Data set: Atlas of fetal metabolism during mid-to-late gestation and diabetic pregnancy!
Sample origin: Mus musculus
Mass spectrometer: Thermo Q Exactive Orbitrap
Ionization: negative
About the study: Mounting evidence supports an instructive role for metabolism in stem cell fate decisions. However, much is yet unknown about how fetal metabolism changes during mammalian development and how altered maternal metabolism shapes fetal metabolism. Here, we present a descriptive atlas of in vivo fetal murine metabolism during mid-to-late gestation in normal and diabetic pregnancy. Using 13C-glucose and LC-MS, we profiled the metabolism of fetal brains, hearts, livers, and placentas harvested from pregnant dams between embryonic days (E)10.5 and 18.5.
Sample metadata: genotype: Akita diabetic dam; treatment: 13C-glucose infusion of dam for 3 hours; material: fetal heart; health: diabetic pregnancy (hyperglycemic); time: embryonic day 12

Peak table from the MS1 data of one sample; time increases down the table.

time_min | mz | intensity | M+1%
17.88 | 328.8780 | 8.4e4 | -
17.88 | 377.9818 | 7.1e4 | -
17.88 | 310.8767 | 6.5e4 | -
17.88 | 264.9076 | 5.4e4 | -
17.88 | 288.8858 | 3.7e4 | -
17.88 | 330.8794 | 3.6e4 | -
17.88 | 352.8931 | 3.2e4 | -
17.88 | 292.9079 | 2.0e4 | -
17.88 | 146.9646 | 2.0e4 | -
17.88 | 286.9217 | 1.8e4 | -
17.88 | 288.8943 | 1.5e4 | -
17.88 | 227.9149 | 1.3e4 | -
17.88 | 406.8799 | 1.2e4 | -
17.88 | 295.9218 | 1.1e4 | -
17.88 | 353.8748 | 1.1e4 | -
17.88 | 229.9499 | 1.1e4 | -
17.94 | 372.8922 | 1.1e5 | -
17.94 | 394.8492 | 7.6e4 | -
17.94 | 438.8637 | 6.8e4 | -
17.94 | 332.9000 | 6.1e4 | -
17.94 | 350.8690 | 5.5e4 | -
17.94 | 306.9208 | 5.5e4 | -
17.94 | 416.8407 | 5.4e4 | -
17.94 | 370.8715 | 5.2e4 | -
17.94 | 434.8416 | 4.9e4 | -
17.94 | 500.8121 | 3.6e4 | -
17.94 | 417.9743 | 3.5e4 | -
17.94 | 436.8430 | 3.5e4 | -
17.94 | 258.9084 | 3.4e4 | -
17.94 | 418.8648 | 3.1e4 | -
17.94 | 456.8326 | 3.0e4 | -
17.94 | 378.8722 | 2.8e4 | -
17.94 | 184.9512 | 2.5e4 | -
17.94 | 238.9122 | 2.2e4 | -
17.94 | 304.9002 | 2.1e4 | -
17.94 | 524.8287 | 2.0e4 | -
17.94 | 240.9492 | 1.8e4 | -
17.94 | 458.8258 | 1.6e4 | -
17.94 | 505.9895 | 1.6e4 | -
17.94 | 527.9709 | 1.4e4 | -
17.94 | 454.8386 | 1.3e4 | -
17.99 | 291.8944 | 1.1e5 | -
17.99 | 344.8759 | 9.2e4 | -
17.99 | 182.9353 | 8.2e4 | -
17.99 | 397.8580 | 7.8e4 | -
17.99 | 364.8721 | 7.6e4 | -
17.99 | 356.8837 | 6.7e4 | -
17.99 | 303.9015 | 6.4e4 | -
17.99 | 409.8657 | 6.4e4 | -
17.99 | 336.8875 | 6.3e4 | -
17.99 | 311.8903 | 6.2e4 | -
17.99 | 250.9196 | 5.1e4 | -
17.99 | 389.8690 | 5.1e4 | -
17.99 | 333.8975 | 5.1e4 | -
17.99 | 442.8507 | 4.6e4 | -
17.99 | 478.8559 | 4.3e4 | -
17.99 | 355.8715 | 3.7e4 | -
17.99 | 470.8352 | 3.2e4 | -
17.99 | 373.8842 | 2.9e4 | -
17.99 | 283.9056 | 2.8e4 | -
17.99 | 313.9013 | 2.7e4 | -
17.99 | 346.8872 | 2.6e4 | -
17.99 | 210.0792 | 2.5e4 | -
17.99 | 483.9453 | 2.5e4 | -
17.99 | 239.9286 | 2.5e4 | -
17.99 | 449.8421 | 2.2e4 | -
17.99 | 589.9095 | 2.0e4 | -
17.99 | 522.8040 | 2.0e4 | -
17.99 | 611.9547 | 1.9e4 | -
17.99 | 323.8816 | 1.9e4 | -
17.99 | 628.7682 | 1.8e4 | -
17.99 | 412.8847 | 1.5e4 | -
17.99 | 160.9480 | 1.5e4 | -
17.99 | 432.8577 | 1.5e4 | -
17.99 | 253.0797 | 1.2e4 | -
18.06 | 417.8539 | 7.2e4 | -
18.06 | 450.8401 | 6.6e4 | -
18.06 | 366.8836 | 6.2e4 | -
18.06 | 505.8323 | 6.1e4 | -
18.06 | 495.8340 | 5.1e4 | -
18.06 | 556.8033 | 5.0e4 | -
18.06 | 452.8508 | 4.8e4 | -
18.06 | 386.8795 | 4.6e4 | -
18.06 | 515.8293 | 4.5e4 | -
18.06 | 419.8652 | 4.4e4 | -
18.06 | 609.7865 | 4.3e4 | -
18.06 | 485.8366 | 4.3e4 | -
18.06 | 399.8689 | 4.2e4 | -
18.06 | 462.8478 | 4.2e4 | -
18.06 | 439.8614 | 4.1e4 | -
18.06 | 503.8220 | 4.1e4 | -
18.06 | 538.8184 | 4.0e4 | -
18.06 | 558.8149 | 3.8e4 | -
18.06 | 662.7679 | 3.6e4 | -
18.06 | 576.7994 | 3.5e4 | -
18.06 | 523.8176 | 3.5e4 | -
18.06 | 376.8638 | 3.4e4 | -
18.06 | 555.8055 | 3.0e4 | -
18.06 | 101.9793 | 2.9e4 | -
18.06 | 641.7745 | 2.9e4 | -
18.06 | 591.7998 | 2.9e4 | -
18.06 | 396.8603 | 2.7e4 | -
18.06 | 568.8113 | 2.7e4 | -
18.06 | 611.7973 | 2.3e4 | -
18.06 | 472.8479 | 2.2e4 | -
18.06 | 384.8749 | 2.2e4 | -
18.06 | 482.8266 | 2.1e4 | -
18.11 | 314.8989 | 9.5e4 | -
18.11 | 368.3824 | 9.0e4 | -
18.11 | 548.8149 | 5.1e4 | -
18.11 | 758.7493 | 4.0e4 | -
18.11 | 644.7823 | 3.5e4 | -
18.11 | 768.7318 | 2.9e4 | -
18.11 | 803.7315 | 2.7e4 | -
18.11 | 826.7272 | 2.6e4 | -
18.11 | 864.7108 | 2.4e4 | -
18.11 | 171.0762 | 1.5e4 | -
18.17 | 654.7853 | 1.6e5 | -
18.17 | 401.3684 | 9.8e4 | -
18.17 | 696.7729 | 8.7e4 | -
18.17 | 760.7488 | 7.5e4 | -
18.17 | 652.7872 | 6.1e4 | -
18.17 | 686.2736 | 4.6e4 | 64
18.17 | 694.7594 | 3.3e4 | -
18.17 | 182.9975 | 2.5e4 | -
18.23 | 771.7404 | 2.0e5 | -
18.23 | 632.7894 | 1.9e5 | 15
18.23 | 100.9739 | 1.6e5 | -
18.23 | 683.4369 | 1.4e5 | -
18.23 | 844.7189 | 1.3e5 | 23
18.23 | 789.4012 | 1.1e5 | -
18.23 | 601.8027 | 1.0e5 | -
18.23 | 897.7016 | 9.6e4 | 29
18.23 | 732.0900 | 9.1e4 | -
18.23 | 101.0107 | 8.6e4 | -
18.23 | 707.7665 | 8.5e4 | -
18.23 | 950.6839 | 7.4e4 | -
18.23 | 560.3142 | 7.2e4 | 59
18.23 | 860.0440 | 7.1e4 | -
18.23 | 767.4114 | 7.1e4 | -
18.23 | 739.2567 | 6.6e4 | 57
18.23 | 749.7583 | 6.2e4 | -
18.23 | 666.2780 | 5.7e4 | 67
18.23 | 613.2961 | 5.5e4 | -
18.23 | 866.7132 | 4.5e4 | -
18.23 | 780.7572 | 4.1e4 | -
18.23 | 767.7442 | 4.1e4 | -
18.23 | 674.7941 | 3.3e4 | -
18.23 | 655.2868 | 2.9e4 | -
18.23 | 966.0072 | 2.8e4 | -
18.23 | 878.2058 | 2.8e4 | -
18.23 | 972.6779 | 2.6e4 | -
18.23 | 792.7389 | 2.5e4 | -
18.23 | 769.7678 | 2.5e4 | -
18.23 | 182.9789 | 2.3e4 | -
18.23 | 830.7288 | 2.3e4 | -
18.23 | 182.9452 | 2.1e4 | -
18.23 | 614.7987 | 2.1e4 | -
18.23 | 185.1535 | 1.6e4 | -
18.28 | 738.7537 | 2.3e5 | 17
18.28 | 122.9611 | 1.4e5 | -
18.28 | 802.7368 | 1.4e5 | -
18.28 | 100.9970 | 1.4e5 | -
18.28 | 908.7029 | 1.3e5 | 19
18.28 | 754.0798 | 1.2e5 | -
18.28 | 877.7039 | 1.1e5 | -
18.28 | 526.8257 | 1.1e5 | -
18.28 | 82.9731 | 8.9e4 | -
18.28 | 873.3760 | 8.3e4 | -
18.28 | 182.9549 | 7.4e4 | -
18.28 | 123.0017 | 6.5e4 | -
18.28 | 100.9708 | 6.0e4 | -
18.28 | 817.3947 | 5.5e4 | -
18.28 | 813.7311 | 5.5e4 | -
18.28 | 895.3647 | 5.3e4 | -
18.28 | 122.9467 | 5.0e4 | -
18.28 | 114.9998 | 4.3e4 | -
18.28 | 140.9592 | 4.3e4 | -
18.28 | 944.0172 | 3.7e4 | -
18.28 | 919.6936 | 3.5e4 | -
18.28 | 633.2918 | 3.3e4 | 85
18.28 | 91.6374 | 3.1e4 | -
18.28 | 898.2036 | 2.9e4 | 94
18.28 | 144.9541 | 2.9e4 | -
18.28 | 873.7085 | 2.8e4 | -
18.28 | 803.0664 | 2.6e4 | -
18.28 | 141.0212 | 2.6e4 | -
18.28 | 676.1085 | 2.5e4 | -
18.28 | 752.7641 | 2.5e4 | -
18.28 | 716.7851 | 2.1e4 | -
18.28 | 984.1699 | 1.9e4 | -
18.28 | 931.1885 | 1.7e4 | -
18.34 | 122.9524 | 1.0e5 | -
18.34 | 143.0311 | 7.4e4 | -
18.34 | 228.9214 | 7.1e4 | -
18.34 | 150.9609 | 6.9e4 | -
18.34 | 100.9802 | 6.5e4 | -
18.34 | 166.9498 | 5.9e4 | -
18.34 | 189.0070 | 5.7e4 | -
18.34 | 122.9595 | 5.4e4 | -
